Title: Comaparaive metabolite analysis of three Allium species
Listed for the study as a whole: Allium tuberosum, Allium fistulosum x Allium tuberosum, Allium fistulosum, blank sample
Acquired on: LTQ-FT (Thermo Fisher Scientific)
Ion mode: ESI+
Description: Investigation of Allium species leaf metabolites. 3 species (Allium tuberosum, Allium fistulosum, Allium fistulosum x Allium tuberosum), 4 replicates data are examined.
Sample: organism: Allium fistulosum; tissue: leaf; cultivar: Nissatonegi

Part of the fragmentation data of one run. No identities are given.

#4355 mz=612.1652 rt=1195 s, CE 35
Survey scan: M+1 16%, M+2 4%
196.0894 / 58,
287.0456 / 323,
288.1677 / 167,
366.2789 / 68,
397.2595 / 121,
398.2960 / 306,
399.2842 / 525,
438.1757 / 76,
448.4527 / 178,
449.1804 / 671,
450.1464 / 1000,
451.2367 / 70,
579.2526 / 193,
580.3093 / 52

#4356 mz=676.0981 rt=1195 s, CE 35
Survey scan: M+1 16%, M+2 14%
202.1566 / 24,
219.1157 / 92,
273.0128 / 26,
307.0775 / 52,
348.0688 / 1000,
396.4167 / 22,
397.1095 / 92

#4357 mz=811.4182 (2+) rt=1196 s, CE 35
665.8911 / 89,
680.1160 / 451,
681.0125 / 81,
722.3694 / 61,
723.0867 / 95,
736.5938 / 1000,
737.5005 / 182,
788.0858 / 163,
793.5313 / 99,
801.7324 / 70,
1065.5258 / 73,
1164.5679 / 148,
1165.5510 / 100,
1221.5586 / 60

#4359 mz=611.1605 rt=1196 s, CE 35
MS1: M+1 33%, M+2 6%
287.1296 / 355,
397.2438 / 67,
398.2570 / 151,
399.3900 / 24,
449.0330 / 1000,
450.1766 / 30,
578.3864 / 49

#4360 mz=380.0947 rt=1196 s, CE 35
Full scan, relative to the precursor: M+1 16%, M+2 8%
188.0830 / 45,
233.9323 / 29,
251.0711 / 1000,
305.0148 / 103,
311.8857 / 319

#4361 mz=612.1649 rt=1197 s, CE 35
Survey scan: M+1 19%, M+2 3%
195.1495 / 106,
287.1648 / 219,
288.2269 / 171,
365.1604 / 66,
366.3595 / 70,
397.2643 / 181,
398.2370 / 418,
399.2866 / 608,
438.1307 / 83,
448.1889 / 95,
449.2480 / 680,
450.2223 / 1000,
451.2576 / 70,
579.2519 / 257

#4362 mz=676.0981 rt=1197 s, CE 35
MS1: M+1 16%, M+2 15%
202.0991 / 32,
219.1036 / 83,
307.0459 / 44,
348.1544 / 1000,
397.1278 / 90

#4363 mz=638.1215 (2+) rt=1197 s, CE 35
287.1109 / 239,
378.1124 / 64,
449.0206 / 586,
491.0610 / 185,
503.0172 / 147,
610.8341 / 258,
663.0545 / 69,
664.2299 / 159,
665.0666 / 1000,
788.9566 / 51,
826.7742 / 73,
950.0237 / 150,
950.8710 / 284,
1112.8779 / 180

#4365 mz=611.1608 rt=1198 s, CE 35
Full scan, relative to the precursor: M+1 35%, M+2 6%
195.1265 / 26,
287.1704 / 336,
366.2627 / 37,
369.2782 / 25,
397.2537 / 106,
398.2272 / 242,
399.3539 / 33,
437.2617 / 37,
448.3740 / 164,
449.1360 / 1000,
450.2051 / 43,
578.2501 / 89

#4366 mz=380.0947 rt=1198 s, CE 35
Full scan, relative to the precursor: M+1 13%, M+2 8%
177.1183 / 24,
188.0513 / 51,
233.9952 / 24,
251.0695 / 1000,
305.0284 / 85,
311.9010 / 458,
362.1001 / 24

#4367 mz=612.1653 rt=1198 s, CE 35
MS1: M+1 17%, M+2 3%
195.0836 / 132,
287.1138 / 161,
366.2125 / 116,
370.2819 / 73,
397.2466 / 295,
398.2498 / 597,
399.2273 / 677,
400.3079 / 96,
438.2177 / 136,
448.3463 / 188,
449.2438 / 639,
450.2084 / 1000,
451.2395 / 125,
579.2918 / 374

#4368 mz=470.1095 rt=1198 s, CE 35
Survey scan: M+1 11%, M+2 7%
211.0153 / 29,
322.8608 / 24,
340.0867 / 52,
380.1112 / 50,
452.0499 / 1000

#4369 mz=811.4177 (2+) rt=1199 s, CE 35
666.0386 / 124,
680.0809 / 417,
680.9589 / 110,
722.6373 / 125,
736.5870 / 1000,
737.4951 / 206,
788.0562 / 167,
793.5762 / 75,
801.6468 / 63,
994.5117 / 47,
1065.4716 / 54,
1164.5493 / 173,
1165.5494 / 114,
1221.5367 / 70

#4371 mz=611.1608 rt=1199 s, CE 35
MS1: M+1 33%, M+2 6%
195.0760 / 53,
287.1168 / 350,
366.3163 / 38,
369.2082 / 46,
397.2584 / 211,
398.2452 / 385,
399.2354 / 73,
436.1521 / 33,
437.2515 / 65,
448.3214 / 254,
449.1483 / 1000,
450.2740 / 77,
578.3002 / 134,
579.2421 / 35

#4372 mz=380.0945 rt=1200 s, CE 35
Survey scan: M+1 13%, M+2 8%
177.1418 / 23,
188.0711 / 46,
233.9985 / 27,
251.1149 / 1000,
305.0640 / 85,
311.8862 / 546,
362.1861 / 20

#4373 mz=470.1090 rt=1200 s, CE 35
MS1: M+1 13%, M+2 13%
210.9897 / 26,
323.0254 / 23,
340.0425 / 49,
380.1598 / 32,
452.0186 / 1000

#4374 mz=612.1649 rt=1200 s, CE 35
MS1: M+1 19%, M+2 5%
195.2165 / 87,
196.2220 / 83,
287.1685 / 170,
366.1868 / 86,
367.1835 / 90,
397.2342 / 280,
398.2207 / 527,
399.1972 / 651,
400.2838 / 83,
438.2735 / 126,
448.1710 / 127,
449.1974 / 801,
450.2096 / 1000,
579.2112 / 336

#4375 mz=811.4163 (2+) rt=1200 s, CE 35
666.5638 / 108,
680.0714 / 783,
681.0652 / 160,
722.6450 / 208,
736.3073 / 872,
737.1186 / 1000,
788.1035 / 317,
788.9504 / 83,
793.2711 / 102,
801.6733 / 84,
994.4194 / 70,
1065.5012 / 110,
1164.5354 / 245,
1165.5234 / 142

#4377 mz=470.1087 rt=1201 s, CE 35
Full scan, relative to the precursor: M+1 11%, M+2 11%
340.0758 / 42,
380.0376 / 25,
452.0160 / 1000

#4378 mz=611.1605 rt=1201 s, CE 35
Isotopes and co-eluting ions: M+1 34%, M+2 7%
195.1186 / 98,
196.1680 / 51,
287.1549 / 168,
366.2732 / 94,
369.2462 / 67,
397.2261 / 275,
398.2239 / 708,
399.2222 / 83,
436.1962 / 61,
437.1913 / 76,
448.2419 / 332,
449.2037 / 1000,
450.2156 / 91,
578.2157 / 227

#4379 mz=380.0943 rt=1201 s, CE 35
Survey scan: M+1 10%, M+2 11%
177.1205 / 21,
187.9616 / 44,
251.0391 / 1000,
305.0860 / 75,
311.2358 / 48,
311.8976 / 617

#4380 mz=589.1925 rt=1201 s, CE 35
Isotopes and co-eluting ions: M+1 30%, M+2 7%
291.1874 / 59,
311.1788 / 335,
323.1882 / 412,
335.1288 / 100,
341.0690 / 60,
347.1061 / 71,
365.1973 / 68,
377.1201 / 62,
401.1852 / 118,
419.2294 / 76,
505.1252 / 130,
523.0971 / 260,
541.0388 / 289,
559.0873 / 1000

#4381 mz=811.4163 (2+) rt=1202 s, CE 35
665.8275 / 67,
666.5568 / 59,
680.0978 / 514,
681.0763 / 66,
722.5944 / 120,
736.5781 / 1000,
737.5057 / 181,
788.1605 / 182,
793.3681 / 103,
801.7943 / 77,
1065.4709 / 88,
1164.5500 / 158,
1165.5206 / 90,
1221.5547 / 67

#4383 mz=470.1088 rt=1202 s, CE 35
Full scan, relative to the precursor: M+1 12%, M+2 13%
340.1183 / 42,
451.9980 / 1000

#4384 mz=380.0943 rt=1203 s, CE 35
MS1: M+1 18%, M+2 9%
130.0987 / 22,
177.1396 / 25,
188.0681 / 52,
234.0278 / 24,
251.1220 / 1000,
305.0699 / 80,
311.9184 / 832,
361.9393 / 20

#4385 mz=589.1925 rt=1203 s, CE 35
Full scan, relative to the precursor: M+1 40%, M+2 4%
291.0641 / 70,
311.1721 / 372,
323.0776 / 403,
335.1812 / 84,
347.2115 / 79,
353.2219 / 62,
377.0931 / 66,
401.1405 / 165,
419.2570 / 79,
505.3104 / 117,
523.1304 / 248,
541.0630 / 294,
558.5087 / 85,
559.1208 / 1000

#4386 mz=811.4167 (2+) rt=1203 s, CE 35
666.0021 / 187,
680.1003 / 763,
681.0750 / 154,
722.7043 / 219,
736.3471 / 932,
737.0048 / 1000,
788.1591 / 309,
793.4706 / 135,
801.8399 / 128,
1065.4619 / 109,
1164.5322 / 290,
1165.5823 / 155,
1221.5913 / 95,
1222.6367 / 90

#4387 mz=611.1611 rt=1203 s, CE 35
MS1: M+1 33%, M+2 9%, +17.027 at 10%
195.0618 / 123,
236.2447 / 71,
287.1024 / 80,
365.2418 / 53,
366.3085 / 93,
369.2904 / 106,
397.2087 / 390,
398.2485 / 833,
399.2989 / 103,
437.2484 / 115,
448.1768 / 396,
449.1481 / 1000,
450.1964 / 160,
578.2934 / 316

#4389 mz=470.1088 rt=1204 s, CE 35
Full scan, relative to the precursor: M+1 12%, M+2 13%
211.0309 / 21,
340.1037 / 51,
452.0202 / 1000

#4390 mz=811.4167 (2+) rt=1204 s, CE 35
665.7698 / 135,
666.5353 / 138,
680.0822 / 782,
681.0798 / 168,
722.6870 / 229,
736.2989 / 851,
736.9789 / 1000,
788.1176 / 262,
801.7183 / 140,
1065.4294 / 110,
1164.5378 / 292,
1165.5671 / 169,
1221.5876 / 101,
1222.6396 / 107

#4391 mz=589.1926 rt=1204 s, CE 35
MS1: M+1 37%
229.1220 / 61,
291.0906 / 49,
311.0688 / 324,
323.1851 / 434,
335.2524 / 84,
347.2772 / 55,
365.1333 / 99,
377.1908 / 59,
401.3317 / 91,
419.0304 / 69,
505.1258 / 104,
523.0661 / 237,
541.0467 / 247,
559.0616 / 1000

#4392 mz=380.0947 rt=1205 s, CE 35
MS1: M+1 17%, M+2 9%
188.0627 / 51,
233.9800 / 21,
251.1199 / 969,
305.1325 / 85,
311.8953 / 1000

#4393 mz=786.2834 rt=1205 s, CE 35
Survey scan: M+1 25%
311.1719 / 157,
323.2465 / 243,
348.0562 / 80,
401.2313 / 141,
461.9457 / 63,
523.1826 / 225,
529.8682 / 76,
541.0846 / 211,
559.1257 / 890,
587.4500 / 63,
588.8843 / 1000,
645.2744 / 91,
746.4139 / 100,
768.0153 / 68

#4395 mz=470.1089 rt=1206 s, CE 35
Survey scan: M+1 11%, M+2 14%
211.0077 / 22,
339.9910 / 54,
451.9689 / 1000

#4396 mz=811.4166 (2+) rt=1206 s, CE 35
666.0972 / 110,
680.0966 / 497,
681.0561 / 66,
722.5916 / 121,
736.5916 / 1000,
737.4881 / 179,
788.1605 / 185,
793.1625 / 76,
793.9623 / 55,
801.7434 / 60,
1065.4746 / 61,
1164.5533 / 161,
1165.5784 / 106,
1221.5581 / 61

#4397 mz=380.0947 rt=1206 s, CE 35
188.1065 / 36,
251.0675 / 741,
305.1339 / 65,
311.8757 / 1000

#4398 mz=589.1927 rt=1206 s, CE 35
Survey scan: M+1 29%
291.0763 / 90,
311.1394 / 449,
323.2769 / 526,
347.2159 / 89,
365.1642 / 96,
377.2109 / 92,
401.1837 / 82,
505.1550 / 143,
523.1335 / 183,
541.1962 / 349,
558.5034 / 213,
559.2237 / 1000,
571.5012 / 72,
575.1915 / 118

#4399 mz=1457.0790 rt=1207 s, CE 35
1299.4821 / 413,
1398.5142 / 569,
1404.9454 / 877,
1405.7341 / 488,
1409.2244 / 729,
1411.0823 / 1000,
1414.9725 / 632,
1416.5736 / 673,
1421.6512 / 712,
1425.0341 / 855,
1429.2457 / 523,
1430.3993 / 952,
1433.2755 / 650,
1438.2343 / 418

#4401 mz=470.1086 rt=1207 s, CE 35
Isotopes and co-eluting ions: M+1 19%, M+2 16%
211.0708 / 32,
340.0731 / 57,
451.9688 / 1000

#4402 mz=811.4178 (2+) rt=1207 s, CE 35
666.1138 / 124,
680.0798 / 501,
680.9943 / 102,
722.3636 / 71,
723.1429 / 77,
736.6021 / 1000,
737.4993 / 204,
788.1552 / 195,
793.6781 / 68,
801.7578 / 57,
1065.5055 / 83,
1164.5701 / 178,
1165.5403 / 93,
1221.6503 / 57

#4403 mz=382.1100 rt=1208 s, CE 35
130.0335 / 60,
177.1236 / 40,
235.9267 / 108,
253.0491 / 1000,
307.0306 / 102,
313.9722 / 64

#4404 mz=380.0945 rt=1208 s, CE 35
188.1128 / 35,
251.0096 / 623,
305.0440 / 59,
311.9117 / 1000

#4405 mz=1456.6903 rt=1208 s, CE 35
1345.4155 / 233,
1383.5916 / 233,
1400.5284 / 240,
1401.3081 / 279,
1405.2871 / 389,
1414.1346 / 580,
1417.4337 / 303,
1421.0461 / 226,
1424.9772 / 502,
1430.0978 / 705,
1433.4172 / 680,
1434.9429 / 278,
1435.6749 / 256,
1437.0186 / 1000

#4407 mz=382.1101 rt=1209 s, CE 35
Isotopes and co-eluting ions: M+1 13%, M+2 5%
130.1517 / 62,
177.0757 / 35,
235.9058 / 104,
253.1099 / 1000,
307.0398 / 100,
314.0258 / 36,
364.0858 / 21

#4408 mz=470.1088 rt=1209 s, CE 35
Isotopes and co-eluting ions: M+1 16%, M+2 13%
211.0708 / 27,
322.8154 / 23,
340.0853 / 62,
452.0258 / 1000

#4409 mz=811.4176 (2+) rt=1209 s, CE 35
666.1217 / 126,
680.0927 / 466,
681.1336 / 90,
722.6605 / 123,
727.6904 / 47,
736.6163 / 1000,
737.5275 / 167,
787.8976 / 116,
788.5620 / 117,
793.1364 / 70,
1065.4717 / 71,
1164.5298 / 158,
1165.5242 / 90,
1221.5671 / 58

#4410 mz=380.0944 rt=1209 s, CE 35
187.9687 / 38,
251.0115 / 625,
305.1054 / 43,
311.9496 / 1000

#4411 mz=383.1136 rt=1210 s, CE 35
130.1146 / 67,
131.1591 / 37,
177.0175 / 42,
178.0922 / 22,
235.9788 / 68,
236.9992 / 95,
253.0870 / 695,
254.0349 / 1000,
307.1058 / 34,
308.0538 / 138,
314.9124 / 32,
365.0612 / 40

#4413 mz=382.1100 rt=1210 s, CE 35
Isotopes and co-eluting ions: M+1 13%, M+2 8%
130.1462 / 58,
177.1012 / 41,
235.9652 / 111,
253.1356 / 1000,
307.1396 / 97,
313.9863 / 21

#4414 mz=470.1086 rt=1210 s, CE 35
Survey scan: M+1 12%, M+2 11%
211.0660 / 28,
322.9109 / 23,
340.0833 / 69,
451.9940 / 1000

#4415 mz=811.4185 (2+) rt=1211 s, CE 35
666.0078 / 102,
679.7986 / 258,
680.6035 / 337,
722.6837 / 128,
736.6000 / 1000,
737.4849 / 216,
787.8914 / 103,
788.5569 / 112,
793.2305 / 63,
801.7951 / 79,
1065.5485 / 83,
1164.5139 / 153,
1165.4780 / 123,
1221.5128 / 66

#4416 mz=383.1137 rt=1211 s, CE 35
130.1746 / 69,
131.1492 / 35,
177.1431 / 40,
178.1474 / 28,
235.8596 / 111,
236.9151 / 107,
253.0533 / 825,
254.0397 / 1000,
307.1024 / 79,
308.1364 / 118,
315.1005 / 23,
365.1205 / 40

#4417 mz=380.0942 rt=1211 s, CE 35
187.9957 / 30,
251.0224 / 435,
305.0692 / 35,
311.9425 / 1000

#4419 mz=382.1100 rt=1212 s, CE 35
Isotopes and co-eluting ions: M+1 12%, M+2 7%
130.1033 / 59,
177.0822 / 39,
235.8671 / 112,
253.0092 / 1000,
307.0856 / 106,
313.9564 / 20

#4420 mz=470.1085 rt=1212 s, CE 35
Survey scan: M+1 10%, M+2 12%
211.0574 / 40,
340.0557 / 64,
451.9819 / 1000

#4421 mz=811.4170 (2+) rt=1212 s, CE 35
666.0743 / 89,
680.0694 / 425,
681.0270 / 105,
722.6783 / 116,
736.5862 / 1000,
737.4745 / 203,
788.1575 / 185,
793.5714 / 98,
801.6995 / 61,
994.4809 / 48,
1065.4602 / 69,
1164.5693 / 147,
1165.5892 / 101,
1221.5688 / 49

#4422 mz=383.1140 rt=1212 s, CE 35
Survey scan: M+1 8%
130.1387 / 68,
131.1140 / 36,
177.0727 / 46,
178.0237 / 26,
235.9094 / 86,
236.9385 / 99,
253.0830 / 817,
254.0485 / 1000,
307.0632 / 58,
308.0644 / 152,
315.0068 / 28,
365.1590 / 28

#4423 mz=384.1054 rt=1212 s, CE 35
130.1350 / 66,
177.0598 / 30,
179.1174 / 21,
236.9988 / 34,
238.0192 / 95,
253.0485 / 228,
254.0778 / 299,
255.0263 / 1000,
308.1194 / 44,
309.1151 / 91,
365.9930 / 40

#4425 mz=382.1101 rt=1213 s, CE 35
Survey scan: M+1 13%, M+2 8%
130.0936 / 54,
177.1173 / 49,
235.9773 / 109,
253.0085 / 1000,
307.0939 / 98

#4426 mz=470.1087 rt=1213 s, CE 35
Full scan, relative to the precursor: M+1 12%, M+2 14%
211.1373 / 34,
322.9108 / 31,
340.0568 / 68,
452.0180 / 1000

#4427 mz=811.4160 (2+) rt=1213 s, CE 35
665.8369 / 86,
666.6465 / 82,
680.1166 / 456,
681.0341 / 96,
722.9771 / 61,
736.6249 / 1000,
737.5342 / 150,
788.1541 / 184,
793.1819 / 60,
801.9876 / 63,
1065.4944 / 79,
1164.5115 / 177,
1165.5613 / 112,
1222.6315 / 55

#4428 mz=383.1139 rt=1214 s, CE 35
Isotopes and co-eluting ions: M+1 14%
130.0125 / 52,
131.1080 / 29,
177.0258 / 44,
178.1158 / 41,
235.9650 / 64,
236.9977 / 109,
253.0000 / 612,
253.9868 / 1000,
307.0867 / 43,
308.1247 / 125,
315.0525 / 28,
364.9924 / 35

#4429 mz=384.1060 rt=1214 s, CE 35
130.0650 / 60,
177.0403 / 24,
237.0393 / 29,
237.9936 / 99,
253.0663 / 182,
254.1118 / 281,
255.0686 / 1000,
308.2982 / 37,
309.0626 / 94,
366.1076 / 32

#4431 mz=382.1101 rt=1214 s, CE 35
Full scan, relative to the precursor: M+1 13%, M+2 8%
130.1203 / 57,
177.0728 / 40,
235.9800 / 114,
253.0411 / 1000,
306.9665 / 92,
364.1139 / 21

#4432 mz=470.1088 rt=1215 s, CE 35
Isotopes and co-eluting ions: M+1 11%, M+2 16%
211.1082 / 27,
323.0350 / 23,
340.0439 / 67,
451.9721 / 1000

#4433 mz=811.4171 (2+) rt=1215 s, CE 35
665.7973 / 61,
666.5284 / 99,
680.1004 / 494,
681.0068 / 102,
722.7189 / 129,
736.6163 / 1000,
737.6249 / 161,
788.0941 / 159,
793.2801 / 70,
794.2409 / 50,
801.7311 / 54,
1065.5273 / 66,
1164.5364 / 148,
1165.5355 / 86

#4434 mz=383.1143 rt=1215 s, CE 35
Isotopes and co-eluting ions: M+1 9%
130.1269 / 68,
131.1319 / 34,
177.1162 / 38,
178.1059 / 24,
235.9072 / 74,
236.9790 / 101,
253.0154 / 644,
254.0211 / 1000,
307.0500 / 39,
308.0228 / 129,
365.0430 / 35

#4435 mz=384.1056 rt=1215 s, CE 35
130.0943 / 61,
177.0685 / 22,
237.0871 / 31,
237.9046 / 90,
253.0569 / 144,
254.1540 / 212,
255.0448 / 1000,
308.1400 / 26,
309.0712 / 82,
366.0216 / 32

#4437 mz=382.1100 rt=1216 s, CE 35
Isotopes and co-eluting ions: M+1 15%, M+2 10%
130.1288 / 60,
177.1485 / 46,
236.0548 / 102,
253.0211 / 1000,
307.0527 / 102,
314.1161 / 42,
364.0379 / 23

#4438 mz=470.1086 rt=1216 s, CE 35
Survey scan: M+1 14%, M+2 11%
211.1297 / 26,
340.0271 / 67,
452.0081 / 1000

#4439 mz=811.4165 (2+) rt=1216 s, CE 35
665.9952 / 197,
680.1122 / 767,
681.0958 / 156,
722.6592 / 171,
736.4050 / 884,
737.0898 / 1000,
788.1086 / 304,
788.9268 / 91,
793.1392 / 112,
1065.4009 / 113,
1164.5725 / 241,
1165.5388 / 192,
1221.5320 / 112,
1222.5551 / 90

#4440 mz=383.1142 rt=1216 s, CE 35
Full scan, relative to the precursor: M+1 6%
130.0325 / 78,
131.0933 / 24,
177.0377 / 42,
178.1024 / 26,
235.9839 / 97,
237.0071 / 96,
253.0714 / 834,
254.0356 / 1000,
306.9957 / 60,
308.0850 / 137,
313.9329 / 21,
315.0443 / 50,
365.1009 / 43,
366.0665 / 25

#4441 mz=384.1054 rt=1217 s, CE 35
130.1285 / 61,
177.0538 / 27,
179.2012 / 25,
237.2284 / 28,
238.0019 / 100,
253.0519 / 130,
254.0768 / 189,
255.0617 / 1000,
308.2005 / 27,
309.0959 / 112,
348.0511 / 38,
350.9945 / 41,
366.0181 / 55,
368.8689 / 33

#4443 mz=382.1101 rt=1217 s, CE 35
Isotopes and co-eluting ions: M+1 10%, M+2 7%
130.1246 / 51,
177.1250 / 45,
235.8264 / 119,
253.0530 / 1000,
307.1402 / 103,
313.9467 / 56,
364.0909 / 23

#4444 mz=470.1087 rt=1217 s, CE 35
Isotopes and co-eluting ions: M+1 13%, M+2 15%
211.1186 / 30,
322.9955 / 21,
340.0864 / 58,
452.0169 / 1000

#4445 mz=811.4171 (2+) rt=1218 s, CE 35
665.8874 / 176,
666.6519 / 112,
679.7745 / 499,
680.5619 / 525,
722.6494 / 223,
736.3145 / 898,
737.0295 / 1000,
787.8680 / 185,
788.6213 / 179,
793.1906 / 122,
1065.4840 / 130,
1164.5535 / 252,
1165.5033 / 156,
1221.5308 / 109

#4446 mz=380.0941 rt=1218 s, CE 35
251.0348 / 338,
305.0897 / 29,
311.9542 / 1000

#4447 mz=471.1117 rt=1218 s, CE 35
340.0622 / 25,
341.1817 / 35,
452.9893 / 1000

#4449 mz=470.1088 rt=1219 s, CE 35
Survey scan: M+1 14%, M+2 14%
211.0859 / 29,
322.7583 / 24,
340.1178 / 63,
452.0590 / 1000

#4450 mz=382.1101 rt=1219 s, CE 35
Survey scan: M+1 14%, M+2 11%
130.1495 / 44,
177.1220 / 47,
235.8134 / 109,
253.1358 / 1000,
307.0615 / 98,
313.9505 / 109,
364.0482 / 23

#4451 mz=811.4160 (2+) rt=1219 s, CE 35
666.0574 / 200,
680.0761 / 767,
681.0388 / 172,
722.4060 / 124,
723.1870 / 113,
736.3174 / 903,
737.0705 / 1000,
787.8514 / 205,
788.6096 / 154,
793.2695 / 134,
1065.4189 / 112,
1164.5823 / 249,
1165.5281 / 161,
1221.6068 / 134

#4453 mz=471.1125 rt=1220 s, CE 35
341.1144 / 45,
452.9513 / 1000

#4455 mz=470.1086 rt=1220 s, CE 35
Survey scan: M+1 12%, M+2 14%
211.0837 / 29,
340.0547 / 61,
451.9938 / 1000

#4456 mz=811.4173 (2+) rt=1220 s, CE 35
666.1008 / 128,
680.1097 / 535,
681.0823 / 75,
722.6083 / 106,
736.5994 / 1000,
737.5666 / 192,
788.0975 / 198,
793.5584 / 83,
801.6948 / 68,
1065.4786 / 73,
1164.5747 / 184,
1165.6111 / 101,
1221.5774 / 74,
1222.5129 / 51

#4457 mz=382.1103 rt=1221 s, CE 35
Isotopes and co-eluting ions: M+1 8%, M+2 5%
130.0418 / 61,
177.0505 / 38,
235.9561 / 111,
252.9752 / 1000,
307.0175 / 105,
313.9073 / 154,
364.0265 / 28

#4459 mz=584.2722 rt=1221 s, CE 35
182.1454 / 83,
203.1352 / 405,
259.1171 / 43,
269.1717 / 166,
288.0373 / 110,
316.0765 / 1000,
357.1858 / 87,
373.0086 / 57,
382.0673 / 39,
390.1890 / 36,
403.1687 / 189,
408.1025 / 127,
470.2239 / 48,
566.1535 / 277

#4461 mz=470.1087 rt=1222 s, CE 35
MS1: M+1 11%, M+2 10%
211.0019 / 32,
322.8326 / 22,
340.0646 / 55,
452.0222 / 1000

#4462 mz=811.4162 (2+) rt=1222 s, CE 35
666.0740 / 139,
679.8381 / 248,
680.5965 / 331,
722.6144 / 117,
736.5596 / 1000,
737.5242 / 180,
788.1328 / 178,
789.0747 / 61,
793.1259 / 84,
801.7822 / 65,
1065.5229 / 71,
1164.5511 / 142,
1165.5791 / 94,
1221.5262 / 56

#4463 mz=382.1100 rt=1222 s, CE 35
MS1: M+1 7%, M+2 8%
130.0438 / 61,
177.0906 / 30,
235.9615 / 116,
253.0196 / 1000,
306.9523 / 93,
313.3788 / 30,
313.9985 / 187,
364.0662 / 39

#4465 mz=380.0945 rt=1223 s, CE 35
251.1044 / 233,
305.0102 / 23,
311.9586 / 1000

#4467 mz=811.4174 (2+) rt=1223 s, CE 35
665.7725 / 57,
666.4875 / 99,
680.0587 / 432,
681.0386 / 91,
722.7145 / 137,
736.5682 / 1000,
737.4973 / 182,
788.1332 / 200,
793.1320 / 59,
801.8178 / 59,
1065.4653 / 61,
1164.5703 / 154,
1165.5780 / 89,
1221.6079 / 72
